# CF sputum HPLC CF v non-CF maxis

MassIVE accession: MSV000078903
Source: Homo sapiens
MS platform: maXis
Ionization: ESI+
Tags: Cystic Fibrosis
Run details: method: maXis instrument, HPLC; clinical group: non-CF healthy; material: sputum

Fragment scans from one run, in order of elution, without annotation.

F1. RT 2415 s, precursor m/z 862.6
136.9 18 | 151.1 22 | 252.3 27 | 256.3 21 | 264.3 451 | 265.3 88 | 266.3 21 | 282.3 56 | 283.3 29 | 362.9 25 | 430.9 19 | 490.5 64 | 502.5 162 | 503.5 59 | 504.5 24 | 520.5 999 | 521.5 496 | 522.5 82 | 542.5 22 | 666.5 41 | 682.6 26 | 725.6 44 | 726.6 34 | 796.6 20 | 844.6 61 | 845.6 36 | 846.6 18 | 847.6 18

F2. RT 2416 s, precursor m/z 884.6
227.0 80 | 363.9 34 | 399.4 34 | 430.9 38 | 465.3 30 | 545.2 30 | 566.9 45 | 632.1 36 | 725.6 42 | 756.6 22 | 782.6 48 | 817.6 38 | 818.6 36 | 884.6 999 | 884.8 27

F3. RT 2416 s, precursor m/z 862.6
145.1 15 | 252.3 35 | 253.3 15 | 256.3 20 | 264.3 382 | 265.3 133 | 282.3 58 | 490.5 32 | 502.5 99 | 503.5 40 | 504.5 26 | 505.5 20 | 518.3 15 | 520.5 999 | 521.3 15 | 521.5 324 | 522.5 79 | 524.5 15 | 538.5 27 | 606.4 15 | 666.5 22 | 682.6 28 | 725.6 68 | 726.6 24 | 844.6 64 | 845.6 41 | 860.6 16 | 862.6 15

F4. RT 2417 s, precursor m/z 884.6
227.0 35 | 307.2 33 | 362.9 42 | 425.2 30 | 430.9 65 | 542.5 24 | 667.5 25 | 756.5 39 | 757.5 30 | 781.0 30 | 782.6 24 | 814.6 35 | 818.5 28 | 818.6 41 | 884.6 999

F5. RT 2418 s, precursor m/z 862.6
163.1 25 | 252.3 28 | 264.3 546 | 265.3 105 | 266.3 23 | 282.3 67 | 444.3 24 | 490.5 71 | 502.5 236 | 503.5 81 | 520.5 999 | 521.5 402 | 522.5 145 | 523.5 35 | 538.5 91 | 539.5 27 | 666.5 28 | 667.5 34 | 682.6 35 | 725.5 53 | 725.6 42 | 726.6 30 | 756.5 39 | 757.5 25 | 796.5 29 | 801.5 26 | 844.6 74 | 845.6 42

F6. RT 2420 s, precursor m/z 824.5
59.5 67 | 147.0 273 | 148.0 89 | 164.0 103 | 184.1 202 | 194.1 81 | 227.0 74 | 280.9 67 | 285.2 78 | 295.0 74 | 362.9 110 | 409.2 106 | 430.9 120 | 463.3 71 | 478.3 60 | 479.3 78 | 551.5 71 | 573.5 191 | 645.9 78 | 697.5 163 | 698.5 92 | 725.6 92 | 755.4 74 | 756.5 999 | 757.6 358 | 758.6 241 | 769.4 67 | 824.5 67

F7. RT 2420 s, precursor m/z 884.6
147.0 55 | 164.7 47 | 227.0 82 | 262.1 59 | 362.9 40 | 430.9 62 | 616.4 52 | 634.9 67 | 702.8 37 | 725.6 52 | 755.0 55 | 756.6 37 | 757.6 42 | 758.6 47 | 817.6 52 | 818.5 32 | 818.5 69 | 824.6 52 | 881.7 50 | 882.5 35 | 884.6 999

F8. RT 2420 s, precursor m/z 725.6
104.1 37 | 125.0 39 | 133.7 42 | 139.1 40 | 141.2 36 | 147.0 266 | 176.5 47 | 184.1 207 | 206.1 63 | 227.0 74 | 249.3 36 | 363.9 36 | 441.2 37 | 520.5 45 | 522.5 37 | 542.5 521 | 543.5 360 | 544.5 90 | 574.5 39 | 666.5 999 | 667.3 40 | 667.5 410 | 668.5 82 | 670.5 39 | 685.4 69 | 703.6 58 | 722.5 36 | 725.6 538

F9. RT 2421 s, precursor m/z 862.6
127.0 28 | 145.0 33 | 227.0 36 | 264.1 51 | 264.3 580 | 265.3 153 | 282.3 105 | 362.9 29 | 430.9 28 | 491.5 30 | 502.5 232 | 503.5 133 | 504.5 53 | 520.4 31 | 520.5 999 | 521.5 526 | 521.6 28 | 522.5 77 | 523.5 59 | 538.5 39 | 539.5 30 | 666.5 54 | 682.6 75 | 725.6 103 | 726.6 47 | 756.6 35 | 844.6 86 | 860.6 39

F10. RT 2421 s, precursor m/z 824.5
147.0 157 | 164.0 83 | 166.1 78 | 184.1 347 | 226.9 83 | 269.0 78 | 342.2 78 | 362.9 132 | 387.3 87 | 431.9 87 | 551.5 74 | 573.5 206 | 574.5 70 | 634.9 83 | 667.5 136 | 697.5 178 | 698.5 169 | 725.5 74 | 726.6 140 | 737.1 87 | 754.6 78 | 756.6 999 | 757.5 565 | 757.7 54 | 758.6 153 | 759.6 140 | 782.5 83 | 824.6 165

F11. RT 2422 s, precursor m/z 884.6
226.9 54 | 242.9 47 | 328.1 52 | 341.2 59 | 381.2 47 | 430.9 42 | 448.9 64 | 459.2 47 | 498.9 42 | 566.9 89 | 726.6 74 | 756.6 71 | 809.6 47 | 815.6 47 | 817.6 52 | 884.6 999 | 884.8 71

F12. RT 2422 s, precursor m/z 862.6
99.0 34 | 133.7 36 | 226.9 55 | 252.3 44 | 253.3 51 | 256.3 57 | 264.3 529 | 265.3 38 | 282.3 100 | 430.9 45 | 490.5 52 | 502.5 204 | 503.5 122 | 520.5 999 | 521.5 463 | 522.5 89 | 538.5 68 | 539.5 44 | 667.5 44 | 682.6 41 | 725.5 122 | 726.6 46 | 727.6 37 | 756.6 46 | 757.5 44 | 792.5 37 | 844.6 67 | 845.6 38

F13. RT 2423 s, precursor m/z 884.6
226.9 42 | 352.3 52 | 362.9 40 | 430.9 79 | 431.9 52 | 498.9 57 | 537.4 55 | 546.5 37 | 634.9 55 | 725.6 35 | 726.6 32 | 756.6 87 | 757.6 52 | 814.6 40 | 818.6 47 | 884.6 999

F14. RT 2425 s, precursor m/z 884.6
226.9 55 | 242.9 52 | 264.1 55 | 362.9 37 | 409.1 32 | 430.9 60 | 431.9 55 | 472.9 47 | 498.9 47 | 610.9 57 | 666.5 50 | 725.6 45 | 726.6 45 | 746.5 50 | 756.6 50 | 757.5 62 | 758.5 50 | 782.6 40 | 809.6 47 | 817.6 35 | 870.7 47 | 884.6 999 | 884.8 50

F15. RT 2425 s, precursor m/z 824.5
147.0 225 | 184.1 121 | 227.0 46 | 362.9 62 | 409.1 101 | 430.9 59 | 465.2 69 | 542.5 55 | 551.5 62 | 573.5 108 | 574.5 65 | 614.6 65 | 697.5 180 | 698.5 98 | 699.5 88 | 725.5 52 | 756.5 999 | 757.6 536 | 758.6 118 | 769.5 75

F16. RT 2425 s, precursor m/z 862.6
147.0 51 | 193.1 31 | 211.2 46 | 252.3 38 | 264.3 536 | 265.3 53 | 282.3 47 | 284.3 33 | 286.9 30 | 294.9 41 | 409.1 29 | 430.9 40 | 436.4 31 | 460.4 31 | 502.5 164 | 503.5 83 | 504.5 98 | 520.5 999 | 521.5 373 | 522.5 91 | 566.9 33 | 666.5 46 | 725.4 30 | 725.6 137 | 726.6 83 | 756.5 76 | 844.6 58 | 860.6 47

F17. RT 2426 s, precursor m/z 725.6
49.4 33 | 86.1 33 | 147.0 169 | 159.0 53 | 164.0 104 | 184.1 131 | 226.9 49 | 363.3 33 | 398.3 40 | 493.5 33 | 520.5 38 | 521.5 55 | 542.5 336 | 543.5 192 | 544.5 59 | 583.5 42 | 584.5 44 | 625.3 33 | 666.4 34 | 666.5 999 | 666.8 33 | 667.5 326 | 668.5 81 | 669.5 36 | 685.4 62 | 686.4 42 | 722.6 44 | 725.6 436

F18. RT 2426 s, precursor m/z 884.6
142.7 76 | 159.0 58 | 203.2 58 | 291.1 70 | 362.9 73 | 409.1 76 | 430.9 67 | 469.9 79 | 546.1 94 | 726.6 43 | 756.6 88 | 757.5 49 | 815.6 67 | 818.5 52 | 818.6 49 | 884.3 58 | 884.6 999

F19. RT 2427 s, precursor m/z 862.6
196.1 43 | 226.9 121 | 239.2 47 | 247.2 45 | 255.9 51 | 264.3 440 | 265.3 149 | 267.3 43 | 282.3 96 | 283.3 84 | 286.0 43 | 327.2 43 | 362.9 63 | 484.5 55 | 490.5 84 | 502.5 164 | 503.5 65 | 520.5 999 | 521.5 454 | 522.5 84 | 539.5 65 | 666.5 57 | 667.5 47 | 725.6 246 | 726.6 119 | 792.5 55 | 844.6 108 | 845.6 115

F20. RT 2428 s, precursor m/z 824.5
147.0 85 | 184.1 146 | 215.1 47 | 239.2 45 | 317.3 45 | 367.1 54 | 410.2 52 | 430.3 56 | 430.9 75 | 437.2 45 | 477.2 45 | 545.1 52 | 551.5 59 | 573.5 45 | 574.5 54 | 666.5 63 | 697.5 179 | 698.5 80 | 699.5 49 | 711.4 54 | 725.6 45 | 754.6 52 | 756.5 999 | 757.6 256 | 758.6 139 | 759.6 54 | 782.6 49 | 821.6 52

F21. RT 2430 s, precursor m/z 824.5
147.0 184 | 160.0 70 | 184.1 140 | 185.1 85 | 219.2 58 | 221.1 61 | 227.0 82 | 306.0 61 | 376.4 61 | 380.2 67 | 409.2 61 | 419.3 64 | 430.9 99 | 477.2 58 | 545.1 105 | 549.5 58 | 573.5 91 | 574.5 58 | 643.0 58 | 696.5 58 | 697.5 228 | 698.5 126 | 725.6 73 | 756.5 999 | 757.6 730 | 758.6 166 | 824.6 114 | 824.6 73

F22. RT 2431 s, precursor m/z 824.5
147.0 221 | 159.0 61 | 184.1 145 | 185.1 174 | 227.0 70 | 303.0 70 | 362.9 84 | 409.2 49 | 551.5 58 | 573.5 163 | 574.5 55 | 574.5 87 | 697.5 218 | 698.5 125 | 699.5 70 | 725.5 46 | 725.5 44 | 756.5 999 | 757.6 537 | 758.1 70 | 758.6 125 | 782.6 41 | 820.6 41

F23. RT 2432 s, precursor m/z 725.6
104.1 41 | 105.0 41 | 137.1 44 | 147.0 308 | 164.0 73 | 184.1 213 | 206.0 60 | 207.1 76 | 227.0 54 | 273.2 57 | 294.9 62 | 355.2 37 | 409.2 62 | 430.9 52 | 542.5 819 | 543.5 250 | 544.5 49 | 568.4 39 | 574.5 44 | 583.5 41 | 591.4 50 | 666.4 52 | 666.5 999 | 667.5 635 | 668.5 161 | 669.5 63 | 685.4 54 | 725.6 631

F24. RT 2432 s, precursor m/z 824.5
147.0 130 | 159.0 71 | 164.0 65 | 183.0 65 | 184.1 146 | 185.1 115 | 186.1 62 | 226.9 115 | 263.2 68 | 307.3 59 | 362.9 81 | 409.2 65 | 452.2 62 | 573.5 168 | 574.5 68 | 591.4 59 | 597.5 59 | 613.1 59 | 640.5 65 | 697.5 301 | 698.5 130 | 723.5 62 | 754.5 59 | 754.6 59 | 756.5 999 | 756.8 68 | 757.5 559 | 758.6 171

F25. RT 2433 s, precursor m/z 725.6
147.0 128 | 159.0 42 | 169.7 46 | 183.1 44 | 184.1 154 | 206.1 58 | 226.9 121 | 337.3 44 | 409.2 47 | 502.5 44 | 520.5 60 | 523.5 44 | 542.5 781 | 543.5 277 | 544.5 88 | 561.5 46 | 587.5 54 | 638.4 40 | 666.2 42 | 666.5 999 | 667.5 463 | 668.5 207 | 669.5 60 | 685.4 84 | 686.5 49 | 698.5 53 | 711.7 42 | 725.6 743

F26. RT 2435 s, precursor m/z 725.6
94.5 41 | 97.1 32 | 121.0 32 | 147.0 237 | 164.0 55 | 184.1 212 | 206.1 56 | 227.0 56 | 279.3 32 | 359.3 35 | 362.9 49 | 363.3 40 | 399.1 32 | 520.5 43 | 542.5 486 | 543.5 209 | 544.5 72 | 573.5 37 | 638.4 59 | 639.4 37 | 666.5 999 | 667.5 317 | 668.5 115 | 682.5 37 | 685.4 60 | 686.4 53 | 697.5 50 | 725.5 447

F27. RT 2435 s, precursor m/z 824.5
135.0 63 | 147.0 156 | 184.1 160 | 226.9 103 | 273.2 87 | 351.2 67 | 409.2 57 | 431.9 67 | 446.9 70 | 499.0 90 | 566.9 63 | 573.5 67 | 599.0 100 | 696.2 90 | 696.6 87 | 697.5 313 | 698.5 166 | 725.6 63 | 754.5 83 | 756.4 67 | 756.5 999 | 756.7 77 | 757.6 549 | 758.5 130 | 759.5 63 | 759.5 70 | 822.5 70 | 822.7 67

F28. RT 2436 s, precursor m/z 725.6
104.1 41 | 146.0 43 | 147.0 197 | 164.0 55 | 172.1 38 | 184.1 92 | 200.9 37 | 226.9 139 | 335.3 37 | 434.4 40 | 496.4 38 | 503.5 55 | 514.5 69 | 520.5 49 | 523.5 40 | 542.5 708 | 543.5 157 | 544.5 63 | 633.0 37 | 666.5 999 | 667.5 529 | 667.6 37 | 668.5 162 | 669.5 46 | 685.4 87 | 686.4 40 | 697.5 49 | 725.6 552

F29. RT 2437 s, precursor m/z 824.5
147.0 188 | 159.0 54 | 164.0 57 | 179.1 79 | 184.1 120 | 226.9 101 | 242.9 41 | 294.9 125 | 362.9 60 | 409.2 52 | 410.2 57 | 430.9 95 | 479.3 54 | 498.9 44 | 551.5 122 | 573.5 79 | 574.5 38 | 666.5 38 | 697.5 210 | 698.5 71 | 699.5 93 | 725.6 71 | 726.6 52 | 756.5 999 | 757.6 648 | 758.6 223 | 822.5 84 | 824.5 38

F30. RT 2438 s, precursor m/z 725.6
101.7 56 | 104.1 42 | 105.1 37 | 146.6 39 | 147.0 228 | 164.0 140 | 165.0 51 | 184.1 252 | 227.0 95 | 294.9 40 | 388.3 46 | 502.5 91 | 520.5 60 | 542.5 745 | 542.7 44 | 543.5 328 | 543.6 44 | 544.5 84 | 583.5 46 | 584.5 42 | 666.5 999 | 667.5 436 | 668.5 131 | 670.5 46 | 682.5 46 | 685.4 79 | 697.5 39 | 725.6 677

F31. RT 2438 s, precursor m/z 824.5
147.0 131 | 159.0 106 | 184.1 211 | 201.0 61 | 226.9 77 | 266.0 70 | 285.2 67 | 378.9 64 | 401.9 61 | 409.2 61 | 551.5 61 | 552.5 58 | 573.5 109 | 603.6 67 | 638.4 67 | 695.5 61 | 697.5 109 | 697.8 61 | 698.5 115 | 698.5 173 | 724.5 61 | 725.5 61 | 726.5 96 | 756.5 999 | 757.6 445 | 758.6 211 | 759.6 83 | 824.5 64

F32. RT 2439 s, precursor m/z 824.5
147.0 250 | 159.0 74 | 164.0 67 | 184.1 301 | 227.0 74 | 294.9 63 | 323.1 67 | 362.9 97 | 409.2 47 | 430.9 53 | 551.5 67 | 573.5 94 | 574.5 70 | 645.5 63 | 697.5 261 | 698.4 63 | 698.5 167 | 725.6 74 | 726.6 47 | 747.5 67 | 754.6 67 | 756.5 999 | 757.6 528 | 758.5 154 | 759.6 57 | 782.6 80 | 808.6 63 | 822.5 50

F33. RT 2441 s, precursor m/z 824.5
147.0 70 | 164.0 157 | 184.1 230 | 185.1 135 | 227.0 113 | 266.7 88 | 271.1 84 | 437.2 70 | 498.9 117 | 520.0 73 | 551.5 73 | 557.1 77 | 573.5 95 | 574.5 62 | 666.5 84 | 697.5 209 | 698.5 91 | 699.5 128 | 725.5 139 | 754.6 77 | 755.6 77 | 756.5 999 | 757.4 70 | 757.6 706 | 758.6 128 | 759.6 91 | 783.6 110 | 824.6 84

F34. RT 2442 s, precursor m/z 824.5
147.0 315 | 147.0 80 | 159.0 90 | 184.1 235 | 226.9 76 | 336.0 73 | 354.0 80 | 362.9 111 | 411.1 76 | 420.9 100 | 430.9 225 | 488.9 76 | 500.3 114 | 543.5 73 | 573.5 114 | 666.5 83 | 693.5 80 | 697.5 356 | 697.6 93 | 710.3 80 | 754.5 90 | 756.5 999 | 757.6 678 | 758.5 256 | 759.6 90 | 761.3 73 | 784.6 90 | 824.5 73

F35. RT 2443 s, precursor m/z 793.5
107.1 73 | 121.0 66 | 147.0 124 | 149.1 73 | 163.0 80 | 164.0 124 | 184.1 245 | 185.1 138 | 227.0 149 | 239.1 69 | 363.9 66 | 430.9 76 | 444.1 66 | 552.5 69 | 601.6 66 | 615.4 100 | 666.5 401 | 667.5 124 | 698.5 69 | 725.6 999 | 726.6 187 | 727.5 156 | 734.5 73 | 756.5 156 | 756.6 131 | 757.6 114 | 793.5 73 | 793.6 111

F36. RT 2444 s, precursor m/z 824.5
119.8 60 | 147.0 118 | 184.1 116 | 226.9 60 | 239.2 53 | 295.9 53 | 362.9 47 | 363.9 53 | 430.9 103 | 441.2 58 | 478.3 53 | 498.9 47 | 555.9 55 | 566.9 50 | 573.5 66 | 666.5 47 | 669.5 53 | 697.5 171 | 698.5 108 | 725.5 89 | 726.5 37 | 755.0 50 | 756.5 999 | 757.6 323 | 758.5 45 | 783.5 47 | 824.5 71

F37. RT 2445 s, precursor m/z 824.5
147.0 212 | 184.1 141 | 185.1 64 | 216.9 61 | 227.0 228 | 229.0 67 | 362.9 77 | 409.2 48 | 430.9 132 | 446.1 67 | 551.5 84 | 573.5 148 | 574.5 84 | 666.5 84 | 690.6 61 | 697.5 321 | 698.5 151 | 699.5 48 | 725.6 90 | 726.6 67 | 756.5 999 | 757.6 553 | 758.6 157 | 758.9 61 | 759.5 71 | 759.6 74 | 782.6 58 | 824.5 84

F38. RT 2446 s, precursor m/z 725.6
105.1 32 | 147.0 232 | 164.0 52 | 184.1 113 | 206.0 45 | 207.1 45 | 226.9 125 | 294.9 34 | 339.3 94 | 362.9 69 | 420.9 39 | 434.9 35 | 520.5 58 | 542.5 636 | 543.5 227 | 544.5 72 | 573.5 52 | 638.4 38 | 666.5 999 | 667.5 387 | 668.5 93 | 669.5 48 | 685.4 41 | 686.4 32 | 697.5 37 | 723.5 42 | 725.4 37 | 725.6 445

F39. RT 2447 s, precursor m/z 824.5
115.1 68 | 147.0 149 | 164.0 125 | 173.1 71 | 184.1 71 | 226.3 81 | 226.9 146 | 266.0 78 | 322.3 64 | 362.9 78 | 430.9 115 | 440.3 81 | 501.3 47 | 551.5 64 | 573.5 54 | 582.9 75 | 589.5 64 | 624.4 64 | 638.5 64 | 697.5 173 | 698.5 169 | 699.5 75 | 725.6 125 | 756.6 999 | 757.6 732 | 758.6 203 | 759.5 71 | 821.6 44

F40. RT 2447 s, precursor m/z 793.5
71.2 93 | 104.1 89 | 120.0 77 | 147.0 101 | 148.0 81 | 159.0 89 | 164.0 217 | 164.0 77 | 184.1 325 | 294.9 93 | 310.2 89 | 352.9 101 | 362.9 147 | 374.3 81 | 418.9 85 | 430.9 112 | 543.5 89 | 634.5 81 | 656.5 97 | 666.5 240 | 667.5 112 | 725.6 999 | 726.6 101 | 753.5 108 | 756.6 182 | 757.5 209 | 758.6 93 | 793.5 97

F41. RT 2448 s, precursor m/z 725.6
104.1 63 | 146.0 78 | 147.0 203 | 164.0 128 | 184.1 444 | 206.1 95 | 227.0 269 | 337.3 90 | 339.3 55 | 362.9 85 | 387.3 53 | 390.3 55 | 514.5 58 | 542.5 999 | 543.5 289 | 544.5 83 | 638.4 78 | 666.5 969 | 666.6 83 | 667.5 582 | 668.1 53 | 668.5 168 | 669.5 120 | 681.5 73 | 681.5 83 | 685.4 73 | 697.5 73 | 725.6 756

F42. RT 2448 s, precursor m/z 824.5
139.6 69 | 147.0 210 | 159.0 69 | 184.1 188 | 227.0 218 | 235.2 77 | 319.0 77 | 362.9 121 | 405.3 61 | 418.9 69 | 430.9 132 | 497.5 55 | 573.5 160 | 574.5 58 | 666.5 80 | 697.5 171 | 697.6 58 | 698.5 88 | 726.6 63 | 727.5 58 | 756.1 63 | 756.5 999 | 757.6 453 | 758.6 130 | 759.6 75 | 789.6 66 | 808.6 52 | 822.6 61

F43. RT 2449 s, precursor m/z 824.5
147.0 174 | 184.1 109 | 185.1 42 | 216.9 50 | 226.9 134 | 362.9 82 | 430.9 42 | 446.9 57 | 551.5 70 | 573.5 62 | 574.5 47 | 590.2 47 | 693.5 37 | 697.5 226 | 698.5 85 | 699.5 47 | 725.6 45 | 726.5 47 | 726.6 32 | 727.6 50 | 754.5 45 | 756.5 999 | 757.6 437 | 758.6 104 | 783.6 82 | 821.5 50 | 822.5 32 | 824.5 40

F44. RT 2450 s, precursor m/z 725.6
86.1 81 | 135.0 40 | 147.0 321 | 165.0 61 | 184.1 101 | 227.0 95 | 228.5 39 | 287.3 44 | 294.9 84 | 329.3 39 | 362.9 46 | 393.3 40 | 417.2 39 | 441.2 46 | 542.5 521 | 543.5 213 | 544.5 89 | 545.5 42 | 553.2 44 | 573.5 39 | 587.5 40 | 666.5 999 | 667.5 500 | 668.5 96 | 670.5 47 | 685.4 47 | 686.4 44 | 725.5 504

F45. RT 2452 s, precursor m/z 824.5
147.0 186 | 158.7 87 | 164.0 63 | 184.1 67 | 226.9 163 | 239.2 80 | 242.9 63 | 392.3 63 | 430.9 63 | 431.9 67 | 478.4 77 | 551.5 153 | 566.9 80 | 573.5 70 | 640.1 67 | 667.5 70 | 697.5 220 | 698.5 186 | 699.5 67 | 725.6 133 | 756.6 999 | 757.6 490 | 758.5 113 | 759.6 93 | 783.6 70 | 820.5 70 | 822.5 107 | 824.5 67

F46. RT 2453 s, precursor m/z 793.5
104.1 179 | 113.8 121 | 125.0 83 | 136.0 83 | 146.0 108 | 147.0 237 | 164.0 275 | 184.1 216 | 185.1 87 | 294.9 291 | 362.9 166 | 430.9 179 | 449.0 96 | 475.1 92 | 542.5 96 | 542.6 100 | 573.5 117 | 666.5 200 | 667.5 179 | 668.5 158 | 725.6 999 | 726.5 308 | 727.6 100 | 728.6 100 | 734.6 108 | 756.6 225 | 757.6 129 | 793.6 117

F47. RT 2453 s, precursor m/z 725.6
111.1 49 | 146.9 46 | 147.0 209 | 148.0 99 | 159.0 59 | 164.0 76 | 184.1 209 | 225.3 44 | 226.9 112 | 280.3 103 | 339.3 44 | 343.3 44 | 362.9 82 | 430.9 76 | 443.2 57 | 522.5 46 | 542.5 856 | 543.5 291 | 544.5 65 | 588.6 44 | 622.4 44 | 666.5 999 | 667.5 368 | 668.5 112 | 685.4 44 | 723.2 44 | 725.3 44 | 725.6 494

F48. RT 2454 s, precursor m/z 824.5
147.0 294 | 159.0 59 | 183.8 65 | 184.1 199 | 226.9 111 | 362.9 46 | 409.2 72 | 415.0 82 | 420.9 72 | 429.3 72 | 500.3 59 | 552.5 65 | 573.5 59 | 697.5 163 | 698.5 98 | 699.5 59 | 725.6 127 | 726.5 65 | 754.5 46 | 756.2 65 | 756.4 62 | 756.5 999 | 757.6 673 | 758.6 173 | 758.6 49 | 759.5 62 | 824.6 49

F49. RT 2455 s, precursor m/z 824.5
147.0 211 | 159.0 121 | 184.1 175 | 216.9 62 | 227.0 172 | 290.2 53 | 362.9 42 | 406.9 59 | 430.9 59 | 431.9 51 | 501.3 56 | 511.4 62 | 551.5 84 | 573.5 76 | 574.5 53 | 697.5 253 | 702.9 53 | 707.6 53 | 725.6 90 | 751.4 53 | 754.6 65 | 756.4 51 | 756.5 999 | 757.6 487 | 758.6 84 | 759.6 73 | 761.6 59 | 824.5 51

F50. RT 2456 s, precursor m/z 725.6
86.1 72 | 117.1 43 | 147.0 154 | 164.0 70 | 184.1 247 | 225.2 51 | 226.9 222 | 249.2 58 | 337.3 64 | 362.9 66 | 401.9 49 | 502.5 47 | 520.5 88 | 524.5 43 | 542.5 722 | 543.5 259 | 544.5 105 | 610.9 45 | 639.5 66 | 666.5 999 | 667.5 575 | 667.6 49 | 668.5 103 | 681.5 45 | 684.5 49 | 685.4 58 | 697.5 49 | 725.6 573

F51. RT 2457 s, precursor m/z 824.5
125.1 55 | 141.0 65 | 145.1 53 | 147.0 283 | 159.0 60 | 184.1 73 | 185.1 65 | 227.0 40 | 354.9 48 | 401.9 48 | 420.9 53 | 430.9 40 | 498.9 45 | 531.4 50 | 542.5 48 | 551.5 43 | 573.5 168 | 574.5 50 | 697.5 170 | 698.5 63 | 725.6 95 | 753.6 48 | 756.6 999 | 757.5 250 | 758.5 48 | 758.5 145 | 766.6 53 | 790.6 55
